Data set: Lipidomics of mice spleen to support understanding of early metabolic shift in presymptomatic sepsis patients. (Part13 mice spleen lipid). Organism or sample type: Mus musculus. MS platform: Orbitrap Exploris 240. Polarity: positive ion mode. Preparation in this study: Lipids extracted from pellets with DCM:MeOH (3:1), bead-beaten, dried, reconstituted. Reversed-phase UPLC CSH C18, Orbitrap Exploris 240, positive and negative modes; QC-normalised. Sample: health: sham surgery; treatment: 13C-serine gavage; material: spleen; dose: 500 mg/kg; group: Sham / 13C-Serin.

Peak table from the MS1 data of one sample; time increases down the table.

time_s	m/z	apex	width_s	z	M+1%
812	667.528	2.3e5	3	-	-
812	1447.157	2.3e5	4	1	96
813	730.575	1.8e6	5	1	48
813	1388.192	4.3e5	3	1	71
813	686.572	3.7e5	3	-	-
813	951.286	3.4e5	3	-	-
813	1286.272	3.4e5	5	-	-
813	662.571	3.2e5	3	-	-
813	760.223	2.5e5	3	-	-
813	759.225	2.1e5	3	-	-
813	531.477	1.7e5	3	-	-
813	959.882	1.6e5	3	-	-
814	708.512	1.9e6	43	-	-
814	908.278	1.2e6	3	1	75
814	1059.257	1.2e6	6	1	91
814	1058.255	1.0e6	5	-	-
814	1114.315	5.3e5	3	-	-
814	753.562	4.4e5	3	-	-
814	951.197	3.0e5	5	-	-
814	804.488	2.9e5	13	-	-
814	1386.193	2.7e5	3	-	-
814	223.064	2.5e5	11	-	-
814	528.411	2.3e5	10	-	-
814	746.563	2.0e5	5	-	-
814	1008.355	1.9e6	3	-	-
814	1007.344	1.3e6	3	-	-
814	1010.358	1.2e6	3	-	-
814	1008.164	1.0e6	2	-	-
814	1140.253	5.6e5	4	-	-
814	1116.317	5.1e5	4	-	-
814	891.229	4.1e5	3	-	-
815	1039.322	2.0e6	3	-	-
815	1038.320	1.8e6	4	-	-
815	701.409	7.3e5	6	-	-
816	892.298	2.0e6	3	1	79
816	806.605	1.4e6	6	1	64
816	1149.195	1.8e6	3	-	-
816	876.684	1.5e6	4	1	56
816	268.978	1.3e6	4	-	-
816	285.009	1.3e6	4	-	-
816	824.616	1.2e6	4	-	-
816	903.654	1.1e6	4	1	51
816	800.653	1.0e6	5	-	-
816	1370.362	7.7e5	5	1	96
816	665.461	4.5e5	29	-	-
817	355.070	2.0e6	4	-	-
817	203.086	2.0e6	5	-	-
817	299.062	2.0e6	5	-	-
817	1173.339	1.6e6	4	-	-
817	972.733	1.2e6	4	-	-
817	356.070	1.2e6	3	-	-
817	1372.360	1.0e6	4	1	87
817	227.450	1.0e6	3	-	-
817	765.577	9.6e5	6	-	-
817	286.586	9.5e5	3	-	-
817	286.836	8.9e5	3	-	-
817	1131.303	8.6e5	4	-	-
817	897.636	8.6e5	5	-	-
817	361.026	8.2e5	3	-	-
817	287.336	7.4e5	3	-	-
817	287.086	7.2e5	3	-	-
817	300.061	7.1e5	3	-	-
817	286.827	6.4e5	3	-	-
817	371.101	6.4e5	5	-	-
817	1133.294	5.8e5	3	-	-
817	426.319	5.0e5	5	-	-
818	1250.283	1.7e6	7	1	107
818	696.240	1.4e6	3	-	-
818	1198.219	1.3e6	5	-	-
818	825.618	1.2e6	5	-	-
818	429.088	9.4e5	3	-	-
818	826.666	8.0e5	8	-	-
818	1194.221	2.1e6	6	1	110
818	610.625	4.6e5	24	-	-
819	693.564	2.0e6	3	1	39
819	980.332	1.7e6	5	1	77
819	953.303	1.3e6	3	1	64
819	817.194	9.6e5	3	-	-
819	818.194	8.9e5	3	-	-
819	983.331	7.6e5	3	-	-
819	625.516	6.4e5	3	-	-
819	722.528	1.7e6	62	-	-
819	1119.224	9.6e5	3	-	-
819	1163.283	9.6e5	9	1	107
819	688.608	9.0e5	3	-	-
819	628.587	7.9e5	3	-	-
819	732.590	7.1e5	5	1	34
819	653.467	7.0e5	3	-	-
819	659.484	5.2e5	3	1	59
819	1175.977	4.9e5	3	-	-
819	614.571	4.8e5	3	-	-
819	1298.343	4.4e5	9	1	72
819	371.240	4.2e5	7	-	-
819	1122.224	2.7e5	4	-	-
820	646.577	1.4e6	4	1	39
820	1176.279	8.1e5	5	1	95
820	1162.281	7.1e5	5	-	-
820	313.274	6.5e5	3	-	-
820	1254.945	3.3e5	3	-	-
820	1155.185	3.2e5	3	-	-
820	674.608	2.2e5	3	-	-
820	274.274	2.2e5	14	-	-
821	651.532	1.6e6	4	1	42
821	629.551	9.9e5	4	1	60
821	1132.273	7.4e5	3	1	105
821	892.743	2.9e5	3	-	-
821	1207.294	1.9e5	6	-	-
821	1186.018	4.3e5	3	1	87
821	852.685	3.3e5	12	1	50
821	370.404	1.8e5	3	-	-
822	1386.193	1.7e6	6	1	119
822	1442.256	1.2e6	5	1	134
822	842.664	1.1e6	6	1	59
822	839.700	3.2e5	5	1	68
822	1414.222	2.4e5	4	1	105
822	1428.234	2.2e5	4	1	111
822	496.421	2.1e5	14	-	-
822	1269.248	2.0e5	5	-	-
823	612.556	2.1e6	4	1	47
823	633.486	1.1e6	4	1	41
823	782.607	9.6e5	5	1	45
823	640.586	4.0e5	10	1	38
823	654.603	2.8e5	3	-	-
823	677.548	2.3e5	3	-	-
823	771.638	2.8e5	3	-	-
823	710.517	2.7e5	15	-	-
823	577.519	2.4e5	3	-	-
823	808.622	2.3e5	7	-	-
823	804.588	1.8e5	3	-	-
823	611.185	1.6e5	12	-	-
824	892.679	1.0e6	5	1	57
824	690.603	9.8e5	3	1	57
824	704.619	8.3e5	3	1	46
824	964.334	5.6e5	3	1	74
824	978.353	4.7e5	3	1	98
824	613.461	2.5e5	3	-	-
824	528.411	2.2e5	14	-	-
824	686.552	2.0e5	5	-	-
824	354.285	1.6e5	11	-	-
825	950.324	8.6e5	3	1	94
825	1325.174	7.0e5	3	-	-
825	1324.172	5.2e5	3	-	-
825	1338.188	4.8e5	3	1	115
825	639.659	2.1e5	14	-	-
825	440.358	2.1e5	15	-	-
825	947.198	1.1e6	4	1	56
825	908.280	5.7e5	5	1	90
825	866.665	4.9e5	5	1	59
825	1208.283	3.5e5	7	1	80
825	730.656	2.7e5	3	-	-
825	744.671	2.6e5	4	-	-
825	716.641	2.4e5	3	-	-
826	688.612	1.4e6	4	1	51
826	945.199	1.2e6	4	-	-
826	946.200	1.1e6	4	-	-
826	930.218	1.1e6	4	1	89
826	929.223	9.7e5	4	-	-
826	653.572	6.1e5	3	1	31
826	1446.158	4.4e5	5	1	127
826	1023.218	2.8e5	3	-	-
826	810.602	2.0e5	6	-	-
826	848.271	1.7e5	3	-	-
826	908.551	1.7e5	7	-	-
827	638.572	1.9e6	4	1	47
827	643.528	1.6e6	4	1	53
827	889.233	1.3e6	4	1	89
827	1132.274	7.5e5	6	1	104
827	1268.200	7.2e5	3	-	-
827	659.502	6.5e5	4	-	-
827	817.193	3.4e5	4	1	82
827	1024.216	3.3e5	3	1	84
827	1166.283	2.7e5	5	-	-
827	601.517	2.4e5	3	-	-
827	706.496	2.0e5	15	-	-
827	704.515	2.0e5	10	-	-
827	1244.169	2.0e5	3	-	-
827	295.957	1.8e5	14	-	-
827	666.603	1.8e5	3	-	-
827	1196.311	1.8e5	3	-	-
827	907.247	1.7e5	3	-	-
827	746.326	6.9e5	4	1	35
827	730.352	2.6e5	3	-	-
827	725.397	2.5e5	3	-	-
827	579.535	1.9e5	4	-	-
827	1198.706	1.9e5	3	1	116
828	1058.256	1.9e6	6	1	90
828	1114.315	5.2e5	5	1	93
828	848.718	3.5e5	3	-	-
828	758.606	2.2e5	3	-	-
829	1101.304	1.9e5	5	-	-
829	716.437	1.9e5	15	-	-
829	1088.284	1.7e5	3	-	-
829	594.582	1.6e6	3	1	47
829	616.564	1.4e6	3	1	45
829	620.598	1.2e6	4	1	51
829	642.580	9.2e5	4	1	48
829	868.680	7.2e5	7	1	54
829	774.601	4.8e5	5	1	48
829	693.687	4.1e5	4	1	59
829	602.588	3.7e5	3	-	-
829	1197.139	2.4e5	5	1	102
830	1142.221	9.6e5	3	1	114
830	576.572	8.0e5	3	1	43
830	667.672	4.6e5	3	1	57
830	1427.227	2.8e5	3	1	138
830	1370.163	2.8e5	3	1	98
830	800.616	2.6e5	3	-	-
830	884.775	2.5e5	3	-	-
830	696.240	2.2e5	3	-	-
830	1346.238	2.2e5	14	1	70
831	1278.223	1.9e6	4	1	104
831	1204.240	1.2e6	5	1	115
831	848.638	1.0e6	3	1	61
831	1218.255	1.0e6	5	1	114
831	1258.107	8.2e5	3	1	116
831	1257.106	6.3e5	4	-	-
831	1102.316	5.4e5	4	-	-
831	1104.317	5.4e5	4	-	-
831	837.681	4.5e5	3	-	-
831	1263.193	3.5e5	3	-	-
831	869.754	3.5e5	3	-	-
831	1039.250	3.4e5	3	1	99
831	1244.135	3.1e5	3	-	-
831	1203.226	2.9e5	4	-	-
831	756.635	2.8e5	5	1	45
831	922.770	2.8e5	4	-	-
831	883.772	2.8e5	3	-	-
831	1262.193	2.6e5	3	-	-
831	894.634	2.6e5	3	-	-
831	900.651	2.4e5	3	-	-
831	1277.205	2.4e5	3	-	-
831	1217.238	2.1e5	4	-	-
831	283.175	2.1e5	16	-	-
831	752.562	2.1e5	15	-	-
831	936.749	2.1e5	14	-	-
831	697.239	2.1e5	3	-	-
831	1306.253	1.8e5	4	-	-
831	1106.315	1.8e5	3	-	-
831	723.532	1.1e6	65	-	-
831	792.671	7.5e5	4	1	56
831	644.531	7.2e5	3	-	-
831	1324.320	4.1e5	7	1	77
831	1160.362	3.8e5	5	-	-
831	1287.272	3.7e5	16	-	-
831	955.757	2.6e5	3	-	-
831	529.462	2.4e5	3	-	-
831	1327.315	1.8e5	7	-	-
831	1202.226	1.6e5	4	-	-
832	1445.383	8.0e5	4	1	111
832	789.684	7.2e5	5	1	59
832	1268.264	5.7e5	5	1	94
832	1444.381	4.5e5	3	-	-
832	664.587	4.5e5	4	-	-
832	822.625	3.2e5	3	-	-
832	669.543	3.0e5	3	-	-
832	950.802	2.8e5	5	1	74
832	660.505	2.6e5	5	-	-
832	1322.325	2.6e5	6	1	107
832	452.395	2.4e5	15	-	-
832	242.121	2.3e5	15	-	-
832	611.628	1.7e5	5	-	-
832	628.195	1.6e5	6	-	-
833	1054.222	9.0e5	3	1	96
833	1070.238	6.3e5	3	-	-
833	1068.239	5.6e5	3	1	104
833	766.656	2.9e5	3	-	-
833	1053.209	2.8e5	3	-	-
833	759.568	1.9e5	13	-	-
833	628.380	1.7e5	7	-	-
833	740.555	1.8e5	14	-	-
834	705.689	9.3e5	3	-	-
835	684.570	1.7e6	3	1	43
835	620.598	1.1e6	4	-	-
835	1103.318	9.9e5	5	-	-
835	1116.330	9.8e5	5	-	-
835	1285.274	6.6e5	16	1	76
835	1119.328	4.8e5	5	-	-
835	570.458	4.1e5	7	-	-
835	684.203	3.9e5	42	-	-
835	760.463	3.9e5	7	-	-
835	396.332	2.4e5	6	-	-
836	203.086	2.1e6	3	-	-
836	1205.323	9.4e5	3	1	112
836	1185.312	8.2e5	3	-	-
836	305.342	7.9e5	3	-	-
836	1236.359	7.5e5	5	-	-
836	305.591	7.0e5	3	-	-
836	305.091	6.7e5	3	-	-
836	305.841	6.1e5	3	-	-
836	305.581	5.9e5	3	-	-
836	305.082	5.8e5	3	-	-
836	1155.185	5.3e5	6	-	-
836	305.331	5.2e5	3	-	-
836	624.237	4.7e5	9	-	-
837	1172.305	1.9e6	3	1	117
837	359.028	1.7e6	4	-	-
837	355.070	1.5e6	3	1	34
837	764.574	1.4e6	39	-	-
837	1247.355	1.3e6	3	-	-
837	268.979	1.2e6	4	-	-
837	1310.197	1.2e6	3	1	93
837	1367.257	9.7e5	4	1	105
837	299.062	9.2e5	6	-	-
837	1141.209	9.1e5	5	1	91
837	227.452	7.0e5	5	-	-
837	1366.259	5.7e5	5	-	-
837	285.010	5.6e5	5	-	-
837	1140.209	5.5e5	7	-	-
837	225.043	5.0e5	5	-	-
837	1371.361	4.0e5	5	-	-
837	625.237	3.5e5	9	-	-
837	468.390	3.5e5	123	-	-
837	1164.283	7.8e5	5	-	-
837	1162.284	6.4e5	5	1	104
837	429.089	4.7e5	5	-	-
837	537.535	3.8e5	21	-	-
837	304.300	3.6e5	31	-	-
837	368.425	3.0e5	30	-	-
838	1331.225	1.5e6	5	-	-
838	1196.312	6.1e5	7	-	-
838	1068.366	2.0e6	3	1	100
838	1082.373	1.2e6	3	1	92
838	936.306	1.0e6	3	1	87
838	828.649	9.4e5	3	1	60
838	998.289	9.0e5	3	1	64
838	982.296	8.8e5	4	-	-
838	1442.256	8.3e5	9	-	-
838	1298.233	6.9e5	3	-	-
838	1265.208	6.4e5	3	-	-
838	1081.362	6.0e5	3	-	-
838	833.605	5.6e5	3	1	59
838	1278.220	5.5e5	3	1	118
838	1287.272	4.5e5	11	1	56
838	1284.274	4.5e5	20	-	-
838	1447.256	4.4e5	4	-	-
838	220.935	2.4e5	7	-	-
839	1114.341	1.4e6	3	1	72
839	1112.339	1.3e6	3	1	82
839	984.296	7.4e5	3	1	70
839	963.251	4.5e5	3	-	-
839	610.184	2.8e5	14	-	-
839	274.274	2.6e5	12	-	-
840	701.409	5.6e5	33	-	-
840	1392.190	3.8e5	5	-	-
840	1341.337	3.1e5	10	-	-
840	223.064	2.0e5	11	-	-
840	1323.323	8.9e5	13	1	121
840	744.242	7.0e5	3	1	60
840	1322.322	6.6e5	13	-	-
840	665.460	4.5e5	14	-	-
840	664.588	3.6e5	3	-	-
840	1309.300	3.3e5	4	1	77
840	1158.364	2.0e5	3	1	110
841	776.653	8.3e5	5	1	48
841	966.317	3.3e5	3	1	87
841	808.622	3.2e5	3	-	-
841	685.204	2.5e5	12	-	-
841	1283.304	2.1e5	3	-	-
841	1101.305	1.8e5	4	-	-
841	704.516	1.8e5	9	-	-
842	1140.734	1.4e6	3	1	82
842	1134.348	1.4e6	5	-	-
842	1116.336	1.1e6	7	1	78
842	1097.216	9.2e5	4	1	56
842	1080.238	8.7e5	4	1	106
842	1198.140	8.1e5	5	1	95
842	1079.237	8.0e5	3	-	-
842	1095.216	7.7e5	4	1	95
842	1203.223	6.2e5	3	-	-
842	1197.140	5.8e5	4	-	-
842	1067.644	5.2e5	3	1	88
842	1202.226	3.5e5	5	-	-
842	1217.236	3.3e5	5	-	-
842	950.200	2.1e5	3	-	-
842	1248.288	2.1e5	3	-	-
842	540.447	1.9e5	12	-	-
842	350.892	1.7e5	11	-	-
842	1102.318	1.1e6	5	1	91
842	1159.185	4.0e5	5	1	110
842	1039.250	3.2e5	3	1	83
842	1211.280	2.1e5	6	-	-
842	1042.255	1.7e5	3	-	-
843	593.598	8.4e5	5	1	41
843	666.687	7.2e5	6	1	54
843	1120.329	3.2e5	5	-	-
843	1136.345	3.0e5	5	-	-
843	639.660	2.8e5	12	-	-
843	812.698	2.3e5	3	-	-
843	615.580	2.2e5	5	-	-
844	966.226	1.1e6	3	1	97
844	828.685	3.8e5	6	1	49
844	1480.241	2.0e5	9	1	66
844	1398.991	1.9e5	8	-	-
844	668.620	1.9e5	10	-	-
845	878.699	4.8e5	6	1	61
845	677.548	3.8e5	3	-	-
845	1001.289	3.1e5	3	-	-
845	672.594	2.7e5	3	-	-
845	459.384	2.0e5	3	-	-
845	693.521	2.0e5	3	-	-
